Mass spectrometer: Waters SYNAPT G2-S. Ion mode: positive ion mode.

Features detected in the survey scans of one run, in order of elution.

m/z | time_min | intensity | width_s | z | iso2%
287.092 | 3.36 | 1.3e3 | 8 | - | -
337.037 | 3.36 | 1.2e3 | 20 | 1 | -
194.066 | 3.36 | 1.0e3 | 4 | - | -
221.128 | 3.36 | 9.9e2 | 4 | - | -
379.168 | 3.36 | 6.9e2 | 5 | - | -
251.127 | 3.36 | 6.1e2 | 8 | - | -
250.144 | 3.36 | 3.6e2 | 10 | - | -
226.144 | 3.38 | 1.1e3 | 7 | - | -
273.111 | 3.38 | 1.1e3 | 5 | - | -
295.152 | 3.38 | 1.1e3 | 8 | - | -
466.170 | 3.38 | 9.2e2 | 4 | - | -
337.158 | 3.38 | 7.6e2 | 5 | - | -
153.055 | 3.38 | 5.4e2 | 4 | - | -
272.064 | 3.38 | 3.6e2 | 6 | - | -
193.121 | 3.40 | 8.1e2 | 10 | - | -
207.101 | 3.40 | 4.7e2 | 13 | - | -
223.132 | 3.40 | 4.7e2 | 9 | - | -
194.119 | 3.40 | 3.8e2 | 7 | - | -
161.096 | 3.40 | 3.7e2 | 23 | - | -
307.153 | 3.40 | 3.5e2 | 7 | - | -
460.210 | 3.41 | 1.1e3 | 4 | - | -
311.149 | 3.41 | 9.8e2 | 4 | - | -
230.139 | 3.41 | 5.6e2 | 9 | - | -
307.059 | 3.41 | 4.6e2 | 14 | - | -
130.065 | 3.43 | 3.5e3 | 4 | - | -
197.081 | 3.43 | 3.4e3 | 4 | - | -
293.139 | 3.43 | 2.7e3 | 4 | - | -
282.181 | 3.43 | 2.0e3 | 4 | - | -
165.091 | 3.43 | 1.6e3 | 4 | - | -
509.162 | 3.43 | 1.6e3 | 4 | - | -
541.801 | 3.43 | 1.4e3 | 4 | 2 | -
504.206 | 3.43 | 1.4e3 | 4 | - | -
151.076 | 3.43 | 8.1e2 | 8 | - | -
399.164 | 3.43 | 4.5e2 | 8 | - | -
238.106 | 3.45 | 6.6e3 | 5 | 1 | -
141.091 | 3.45 | 4.1e3 | 5 | - | -
193.086 | 3.45 | 2.2e3 | 4 | - | -
170.118 | 3.45 | 1.6e3 | 5 | - | -
198.113 | 3.45 | 1.5e3 | 4 | - | -
197.118 | 3.45 | 1.5e3 | 6 | - | -
254.072 | 3.45 | 1.4e3 | 3 | - | -
358.222 | 3.45 | 9.0e2 | 6 | - | -
235.095 | 3.45 | 4.7e2 | 4 | - | -
177.055 | 3.45 | 4.2e2 | 18 | - | -
268.118 | 3.45 | 3.9e2 | 7 | - | -
123.081 | 3.45 | 3.6e2 | 7 | - | -
279.170 | 3.45 | 3.5e2 | 5 | - | -
508.181 | 3.47 | 4.5e3 | 6 | - | -
285.076 | 3.47 | 3.7e3 | 18 | - | -
229.123 | 3.47 | 2.3e3 | 4 | - | -
315.124 | 3.47 | 2.1e3 | 3 | - | -
216.123 | 3.47 | 1.7e3 | 5 | - | -
297.113 | 3.47 | 1.0e3 | 5 | - | -
551.189 | 3.47 | 9.8e2 | 4 | - | -
219.138 | 3.47 | 8.1e2 | 7 | - | -
201.128 | 3.47 | 4.7e2 | 10 | - | -
247.133 | 3.48 | 2.2e3 | 6 | - | -
217.124 | 3.48 | 4.7e2 | 8 | - | -
234.149 | 3.50 | 7.9e3 | 5 | - | -
209.117 | 3.50 | 6.2e3 | 5 | 1 | -
233.141 | 3.50 | 6.1e3 | 5 | - | -
218.079 | 3.50 | 4.4e3 | 5 | - | -
173.083 | 3.50 | 3.6e3 | 5 | - | -
275.125 | 3.50 | 3.6e3 | 5 | - | -
235.133 | 3.50 | 3.4e3 | 5 | - | -
342.054 | 3.50 | 3.2e3 | 5 | - | -
411.161 | 3.50 | 2.4e3 | 5 | - | -
218.118 | 3.50 | 2.2e3 | 4 | - | -
172.076 | 3.50 | 2.0e3 | 5 | - | -
168.103 | 3.50 | 1.7e3 | 5 | - | -
356.244 | 3.50 | 1.7e3 | 4 | - | -
186.091 | 3.50 | 1.6e3 | 5 | - | -
144.082 | 3.50 | 1.6e3 | 6 | - | -
181.086 | 3.50 | 1.4e3 | 5 | - | -
344.153 | 3.50 | 1.3e3 | 6 | - | -
204.138 | 3.50 | 1.2e3 | 5 | - | -
188.107 | 3.50 | 9.5e2 | 6 | - | -
178.086 | 3.50 | 3.8e2 | 11 | - | -
195.099 | 3.53 | 3.8e3 | 5 | - | -
109.102 | 3.53 | 1.7e3 | 5 | - | -
147.045 | 3.53 | 1.0e3 | 7 | - | -
205.086 | 3.53 | 6.8e2 | 7 | - | -
132.081 | 3.53 | 5.3e2 | 9 | - | -
407.087 | 3.53 | 4.6e2 | 26 | - | -
162.022 | 3.55 | 3.7e3 | 5 | - | -
385.182 | 3.55 | 1.5e3 | 6 | - | -
215.127 | 3.55 | 6.3e2 | 7 | - | -
413.142 | 3.55 | 4.8e2 | 9 | - | -
354.137 | 3.56 | 1.6e3 | 4 | - | -
252.159 | 3.56 | 1.1e3 | 4 | - | -
383.167 | 3.56 | 1.0e3 | 7 | - | -
385.147 | 3.56 | 3.9e2 | 4 | - | -
133.102 | 3.58 | 6.1e3 | 5 | 1 | -
211.169 | 3.58 | 5.6e3 | 4 | - | -
278.136 | 3.58 | 5.4e3 | 5 | 1 | -
193.159 | 3.58 | 4.4e3 | 4 | - | -
256.155 | 3.58 | 4.3e3 | 5 | - | -
425.153 | 3.58 | 4.2e3 | 4 | 1 | -
541.094 | 3.58 | 3.9e3 | 4 | 1 | -
369.191 | 3.58 | 3.3e3 | 4 | - | -
119.086 | 3.58 | 3.0e3 | 4 | - | -
387.201 | 3.58 | 2.0e3 | 4 | - | -
344.197 | 3.58 | 1.6e3 | 4 | - | -
238.144 | 3.58 | 1.4e3 | 5 | - | -
557.066 | 3.58 | 1.4e3 | 4 | - | -
181.123 | 3.58 | 1.2e3 | 8 | - | -
135.117 | 3.58 | 1.1e3 | 4 | - | -
105.070 | 3.58 | 1.1e3 | 4 | - | -
374.253 | 3.58 | 1.1e3 | 6 | - | -
233.152 | 3.58 | 1.1e3 | 5 | - | -
441.118 | 3.58 | 7.4e2 | 4 | - | -
213.077 | 3.58 | 5.0e2 | 4 | - | -
617.092 | 3.58 | 4.4e2 | 4 | - | -
351.180 | 3.58 | 3.6e2 | 8 | - | -
125.096 | 3.60 | 8.5e2 | 4 | - | -
301.159 | 3.60 | 5.5e2 | 7 | - | -
385.089 | 3.60 | 3.9e2 | 4 | - | -
153.091 | 3.62 | 2.5e3 | 4 | - | -
308.147 | 3.62 | 2.2e3 | 4 | - | -
294.131 | 3.62 | 1.9e3 | 5 | - | -
341.218 | 3.62 | 1.8e3 | 4 | - | -
179.107 | 3.62 | 1.6e3 | 5 | - | -
272.149 | 3.62 | 9.6e2 | 4 | - | -
266.136 | 3.62 | 4.6e2 | 10 | - | -
264.123 | 3.62 | 4.5e2 | 19 | - | -
254.139 | 3.63 | 1.4e3 | 5 | - | -
268.153 | 3.63 | 9.6e2 | 4 | - | -
461.108 | 3.63 | 7.6e2 | 5 | - | -
372.238 | 3.65 | 5.1e3 | 5 | 1 | -
165.054 | 3.65 | 8.3e2 | 5 | - | -
337.161 | 3.65 | 7.2e2 | 9 | - | -
207.065 | 3.65 | 6.8e2 | 7 | - | -
194.118 | 3.65 | 6.0e2 | 10 | - | -
317.115 | 3.65 | 5.1e2 | 4 | - | -
357.003 | 3.65 | 3.7e2 | 19 | - | -
137.060 | 3.67 | 4.9e2 | 10 | - | -
197.080 | 3.67 | 3.8e2 | 4 | - | -
513.140 | 3.68 | 7.9e2 | 4 | - | -
207.102 | 3.68 | 6.8e2 | 7 | - | -
163.076 | 3.68 | 6.4e2 | 5 | - | -
227.125 | 3.68 | 5.9e2 | 4 | - | -
416.265 | 3.70 | 6.2e2 | 7 | - | -
221.117 | 3.70 | 5.9e2 | 7 | - | -
262.110 | 3.70 | 5.2e2 | 20 | - | -
295.188 | 3.70 | 4.5e2 | 9 | - | -
182.118 | 3.70 | 4.3e2 | 6 | - | -
239.139 | 3.72 | 3.3e3 | 4 | - | -
134.097 | 3.72 | 2.3e3 | 5 | - | -
319.105 | 3.72 | 1.8e3 | 4 | - | -
307.115 | 3.72 | 5.3e2 | 4 | - | -
222.112 | 3.72 | 3.7e2 | 7 | - | -
249.146 | 3.74 | 2.6e3 | 4 | - | -
267.121 | 3.74 | 2.2e3 | 6 | - | -
176.107 | 3.74 | 1.7e3 | 5 | - | -
148.112 | 3.74 | 1.6e3 | 4 | - | -
195.100 | 3.74 | 1.6e3 | 8 | - | -
297.168 | 3.74 | 9.3e2 | 10 | - | -
173.133 | 3.74 | 7.9e2 | 5 | - | -
193.133 | 3.74 | 5.5e2 | 4 | - | -
240.160 | 3.74 | 4.4e2 | 8 | - | -
237.111 | 3.74 | 4.2e2 | 6 | - | -
197.130 | 3.74 | 4.2e2 | 6 | - | -
225.076 | 3.74 | 3.7e2 | 4 | - | -
561.314 | 3.75 | 7.1e3 | 5 | - | -
206.154 | 3.75 | 6.6e3 | 5 | - | -
195.138 | 3.75 | 6.1e3 | 5 | - | -
118.050 | 3.75 | 4.9e3 | 5 | - | -
293.137 | 3.75 | 4.8e3 | 5 | - | -
495.237 | 3.75 | 4.5e3 | 4 | - | -
133.101 | 3.75 | 2.8e3 | 5 | - | -
235.133 | 3.75 | 2.5e3 | 5 | - | -
159.117 | 3.75 | 2.3e3 | 5 | - | -
224.165 | 3.75 | 2.2e3 | 5 | - | -
182.082 | 3.75 | 1.9e3 | 5 | - | -
323.182 | 3.75 | 1.9e3 | 5 | - | -
151.112 | 3.75 | 1.6e3 | 5 | - | -
100.040 | 3.75 | 1.3e3 | 5 | - | -
181.086 | 3.75 | 1.3e3 | 7 | - | -
107.086 | 3.75 | 1.2e3 | 8 | - | -
217.123 | 3.75 | 1.1e3 | 5 | - | -
253.144 | 3.75 | 1.1e3 | 5 | - | -
368.150 | 3.75 | 8.8e2 | 5 | - | -
207.138 | 3.75 | 8.4e2 | 10 | - | -
117.070 | 3.75 | 8.3e2 | 4 | - | -
131.086 | 3.75 | 7.8e2 | 6 | - | -
286.107 | 3.75 | 7.8e2 | 5 | - | -
105.070 | 3.75 | 7.6e2 | 6 | - | -
189.127 | 3.75 | 7.3e2 | 5 | - | -
121.101 | 3.75 | 6.3e2 | 16 | - | -
325.145 | 3.75 | 3.9e2 | 3 | - | -
221.154 | 3.75 | 3.6e2 | 17 | - | -
210.110 | 3.77 | 2.9e3 | 5 | - | -
466.171 | 3.77 | 1.7e3 | 4 | - | -
226.075 | 3.77 | 1.6e3 | 5 | - | -
291.121 | 3.77 | 1.0e3 | 6 | - | -
311.145 | 3.77 | 8.7e2 | 6 | - | -
399.209 | 3.77 | 8.0e2 | 5 | - | -
497.069 | 3.77 | 7.6e2 | 5 | - | -
232.092 | 3.77 | 6.4e2 | 5 | - | -
276.122 | 3.77 | 6.3e2 | 8 | - | -
118.065 | 3.77 | 6.2e2 | 8 | - | -
147.081 | 3.77 | 5.9e2 | 6 | - | -
581.273 | 3.77 | 4.8e2 | 5 | - | -
209.117 | 3.80 | 2.7e3 | 5 | - | -
411.162 | 3.80 | 1.5e3 | 5 | - | -
251.128 | 3.80 | 7.9e2 | 5 | - | -
209.153 | 3.80 | 6.5e2 | 6 | - | -
216.139 | 3.80 | 6.0e2 | 7 | - | -
507.112 | 3.82 | 4.2e3 | 5 | - | -
397.180 | 3.82 | 9.6e2 | 5 | - | -
191.143 | 3.82 | 8.5e2 | 7 | - | -
357.189 | 3.82 | 7.2e2 | 7 | - | -
192.138 | 3.82 | 6.0e2 | 4 | - | -
859.188 | 3.82 | 4.3e2 | 16 | - | -
125.096 | 3.83 | 6.7e3 | 4 | 1 | -
220.137 | 3.83 | 3.3e3 | 4 | - | -
143.107 | 3.83 | 2.0e3 | 4 | - | -
253.154 | 3.83 | 1.3e3 | 4 | - | -
156.066 | 3.83 | 1.3e3 | 4 | - | -
278.137 | 3.83 | 1.2e3 | 8 | - | -
163.112 | 3.83 | 1.0e3 | 11 | - | -
374.254 | 3.83 | 7.0e2 | 9 | - | -
455.190 | 3.83 | 3.6e2 | 6 | - | -
238.144 | 3.85 | 1.2e3 | 5 | - | -
326.196 | 3.85 | 5.9e2 | 4 | - | -
249.073 | 3.87 | 6.9e3 | 4 | - | -
167.070 | 3.87 | 4.1e3 | 4 | - | -
121.065 | 3.87 | 3.6e3 | 4 | - | -
291.156 | 3.87 | 3.5e3 | 4 | - | -
251.164 | 3.87 | 2.5e3 | 4 | - | -
249.147 | 3.87 | 1.7e3 | 4 | - | -
233.154 | 3.87 | 1.6e3 | 4 | - | -
473.234 | 3.87 | 7.0e2 | 5 | - | -
165.091 | 3.87 | 6.1e2 | 8 | - | -
247.133 | 3.88 | 3.3e3 | 4 | - | -
265.143 | 3.88 | 2.9e3 | 4 | - | -
477.101 | 3.88 | 1.4e3 | 5 | 1 | -
219.138 | 3.88 | 1.1e3 | 5 | - | -
343.222 | 3.88 | 1.1e3 | 4 | - | -
193.120 | 3.88 | 1.0e3 | 5 | - | -
262.105 | 3.88 | 7.0e2 | 4 | - | -
229.122 | 3.88 | 6.8e2 | 5 | - | -
201.127 | 3.88 | 6.5e2 | 5 | - | -
309.169 | 3.88 | 5.8e2 | 8 | - | -
197.117 | 3.88 | 4.6e2 | 4 | - | -
293.136 | 3.90 | 3.0e3 | 5 | - | -
266.139 | 3.90 | 2.5e3 | 6 | - | -
376.269 | 3.90 | 2.3e3 | 4 | - | -
263.128 | 3.90 | 2.3e3 | 4 | - | -
217.122 | 3.90 | 1.4e3 | 4 | - | -
245.118 | 3.90 | 1.1e3 | 4 | - | -
370.222 | 3.90 | 9.9e2 | 4 | - | -
306.130 | 3.90 | 8.8e2 | 5 | - | -
288.121 | 3.90 | 8.7e2 | 4 | - | -
265.105 | 3.90 | 6.6e2 | 5 | - | -
171.150 | 3.90 | 5.2e2 | 9 | - | -
268.154 | 3.90 | 4.3e2 | 8 | - | -
416.264 | 3.92 | 2.3e3 | 5 | 1 | -
516.248 | 3.92 | 2.2e3 | 7 | 1 | -
309.165 | 3.92 | 6.0e2 | 8 | - | -
177.164 | 3.92 | 5.0e2 | 5 | - | -
323.183 | 3.92 | 4.7e2 | 16 | - | -
344.243 | 3.94 | 1.5e3 | 5 | - | -
398.254 | 3.94 | 5.2e2 | 6 | - | -
303.133 | 3.94 | 3.9e2 | 4 | - | -
395.165 | 3.95 | 8.5e2 | 4 | - | -
538.230 | 3.95 | 7.3e2 | 8 | - | -
351.017 | 3.95 | 6.3e2 | 25 | - | -
357.212 | 3.95 | 4.0e2 | 7 | - | -
357.088 | 3.97 | 1.8e3 | 9 | - | -
277.142 | 3.97 | 9.3e2 | 4 | - | -
249.147 | 3.99 | 2.0e3 | 4 | 1 | -
137.060 | 3.99 | 1.0e3 | 4 | - | -
385.182 | 3.99 | 6.9e2 | 6 | - | -
458.173 | 3.99 | 6.7e2 | 9 | - | -
409.021 | 3.99 | 4.5e2 | 14 | - | -
288.070 | 4.00 | 1.3e3 | 4 | - | -
371.167 | 4.00 | 7.0e2 | 7 | - | -
273.110 | 4.00 | 3.7e2 | 4 | - | -
164.107 | 4.02 | 1.5e3 | 13 | - | -
272.059 | 4.02 | 1.2e3 | 6 | - | -
144.993 | 4.02 | 5.8e2 | 7 | - | -
233.152 | 4.02 | 4.3e2 | 8 | - | -
295.152 | 4.04 | 1.1e3 | 14 | - | -
325.145 | 4.04 | 9.8e2 | 7 | - | -
428.137 | 4.04 | 8.1e2 | 5 | - | -
371.205 | 4.04 | 4.5e2 | 17 | - | -
285.151 | 4.04 | 4.0e2 | 5 | - | -
299.128 | 4.04 | 3.6e2 | 14 | - | -
264.121 | 4.07 | 7.8e3 | 4 | - | -
135.117 | 4.07 | 6.0e3 | 5 | - | -
392.227 | 4.07 | 5.5e3 | 5 | 1 | -
413.155 | 4.07 | 3.8e3 | 5 | - | -
177.128 | 4.07 | 2.3e3 | 5 | - | -
325.175 | 4.07 | 1.7e3 | 5 | - | -
295.189 | 4.07 | 1.6e3 | 5 | - | -
149.133 | 4.07 | 1.4e3 | 5 | - | -
459.154 | 4.07 | 1.3e3 | 5 | - | -
248.090 | 4.07 | 1.2e3 | 6 | - | -
133.101 | 4.07 | 1.1e3 | 5 | - | -
107.086 | 4.07 | 9.7e2 | 5 | - | -
307.165 | 4.07 | 8.1e2 | 6 | - | -
159.117 | 4.07 | 7.5e2 | 6 | - | -
121.102 | 4.07 | 7.4e2 | 7 | - | -
280.096 | 4.07 | 6.2e2 | 6 | - | -
118.066 | 4.07 | 5.7e2 | 6 | - | -
242.139 | 4.07 | 5.7e2 | 5 | - | -
473.180 | 4.07 | 5.0e2 | 5 | - | -
339.178 | 4.07 | 4.9e2 | 9 | - | -
368.206 | 4.07 | 4.4e2 | 6 | - | -
181.086 | 4.07 | 4.2e2 | 7 | - | -
263.126 | 4.07 | 4.0e2 | 19 | - | -
444.223 | 4.08 | 2.6e3 | 3 | - | -
265.143 | 4.08 | 2.5e3 | 6 | - | -
449.179 | 4.08 | 2.4e3 | 5 | - | -
224.129 | 4.08 | 1.2e3 | 5 | - | -
223.093 | 4.08 | 1.2e3 | 6 | - | -
149.098 | 4.08 | 1.1e3 | 7 | - | -
258.170 | 4.08 | 9.1e2 | 4 | - | -
309.167 | 4.08 | 7.5e2 | 6 | - | -
247.134 | 4.08 | 7.2e2 | 6 | - | -
297.168 | 4.08 | 6.8e2 | 6 | - | -
426.176 | 4.08 | 6.7e2 | 7 | - | -
321.169 | 4.08 | 5.6e2 | 6 | - | -
301.072 | 4.08 | 5.4e2 | 11 | - | -
166.085 | 4.08 | 5.2e2 | 9 | - | -
223.169 | 4.08 | 4.0e2 | 5 | - | -
165.055 | 4.10 | 2.9e3 | 4 | - | -
349.126 | 4.10 | 2.4e3 | 4 | 1 | -
207.065 | 4.10 | 2.2e3 | 4 | - | -
165.091 | 4.10 | 1.5e3 | 8 | - | -
151.076 | 4.10 | 1.1e3 | 4 | - | -
267.121 | 4.10 | 9.9e2 | 9 | - | -
239.059 | 4.10 | 9.7e2 | 4 | - | -
137.096 | 4.10 | 9.7e2 | 4 | - | -
178.086 | 4.10 | 5.6e2 | 6 | - | -
251.128 | 4.10 | 4.9e2 | 8 | - | -
425.214 | 4.10 | 4.7e2 | 4 | - | -
299.092 | 4.10 | 4.2e2 | 8 | - | -
223.133 | 4.10 | 3.7e2 | 11 | - | -
347.114 | 4.12 | 1.5e3 | 5 | - | -
163.112 | 4.12 | 6.1e2 | 9 | - | -
132.081 | 4.12 | 5.7e2 | 9 | - | -
196.144 | 4.14 | 2.5e3 | 3 | - | -
459.094 | 4.14 | 2.0e3 | 4 | - | -
270.170 | 4.14 | 1.1e3 | 4 | - | -
252.160 | 4.14 | 8.9e2 | 8 | - | -
249.112 | 4.14 | 7.8e2 | 8 | - | -
283.060 | 4.14 | 6.3e2 | 5 | - | -
131.088 | 4.14 | 6.3e2 | 8 | - | -
292.153 | 4.14 | 5.8e2 | 7 | - | -
243.102 | 4.15 | 1.7e3 | 4 | 1 | -
485.119 | 4.15 | 1.6e3 | 4 | - | -
309.088 | 4.15 | 1.6e3 | 5 | - | -
261.112 | 4.15 | 1.5e3 | 5 | - | -
281.172 | 4.15 | 4.1e2 | 8 | - | -
231.077 | 4.17 | 4.5e3 | 5 | - | -
229.123 | 4.17 | 2.2e3 | 5 | - | -
411.198 | 4.17 | 1.2e3 | 4 | - | -
177.164 | 4.17 | 1.1e3 | 4 | - | -
220.170 | 4.17 | 8.5e2 | 5 | - | -
195.101 | 4.17 | 4.3e2 | 11 | - | -
308.148 | 4.19 | 3.6e3 | 4 | 1 | -
325.151 | 4.19 | 3.3e3 | 5 | 1 | -
240.160 | 4.19 | 2.1e3 | 6 | - | -
280.152 | 4.19 | 1.4e3 | 4 | - | -
185.071 | 4.19 | 8.7e2 | 5 | - | -
233.079 | 4.19 | 8.0e2 | 6 | - | -
165.128 | 4.19 | 5.1e2 | 5 | - | -
411.162 | 4.20 | 7.7e2 | 6 | - | -
147.117 | 4.20 | 7.1e2 | 5 | - | -
268.154 | 4.22 | 1.4e3 | 6 | - | -
385.185 | 4.22 | 8.4e2 | 12 | - | -
276.196 | 4.22 | 6.2e2 | 4 | - | -
175.112 | 4.22 | 4.1e2 | 18 | - | -
151.112 | 4.24 | 8.9e2 | 5 | - | -
250.144 | 4.24 | 4.8e2 | 7 | - | -
233.117 | 4.24 | 4.0e2 | 10 | - | -
251.162 | 4.26 | 3.8e3 | 6 | 1 | 10
793.443 | 4.26 | 1.7e3 | 5 | 2 | -
175.149 | 4.26 | 6.5e2 | 13 | - | -
152.108 | 4.26 | 5.1e2 | 4 | - | -
372.238 | 4.27 | 3.1e3 | 9 | 1 | -
173.133 | 4.29 | 1.5e3 | 8 | - | -
133.102 | 4.29 | 1.2e3 | 9 | - | -
423.133 | 4.29 | 5.3e2 | 7 | - | -
485.192 | 4.31 | 1.7e3 | 5 | - | -
309.160 | 4.31 | 9.6e2 | 8 | - | -
407.168 | 4.34 | 5.2e3 | 6 | 1 | -
191.143 | 4.34 | 4.3e3 | 6 | 1 | -
209.154 | 4.34 | 1.4e3 | 5 | - | -
367.176 | 4.34 | 1.3e3 | 5 | - | -
423.141 | 4.34 | 1.3e3 | 5 | - | -
301.072 | 4.34 | 9.6e2 | 8 | - | -
135.081 | 4.34 | 9.4e2 | 5 | - | -
109.065 | 4.34 | 8.1e2 | 5 | - | -
231.138 | 4.34 | 6.9e2 | 6 | - | -
235.134 | 4.34 | 6.0e2 | 6 | - | -
293.137 | 4.34 | 5.7e2 | 6 | - | -
334.204 | 4.34 | 5.0e2 | 8 | - | -
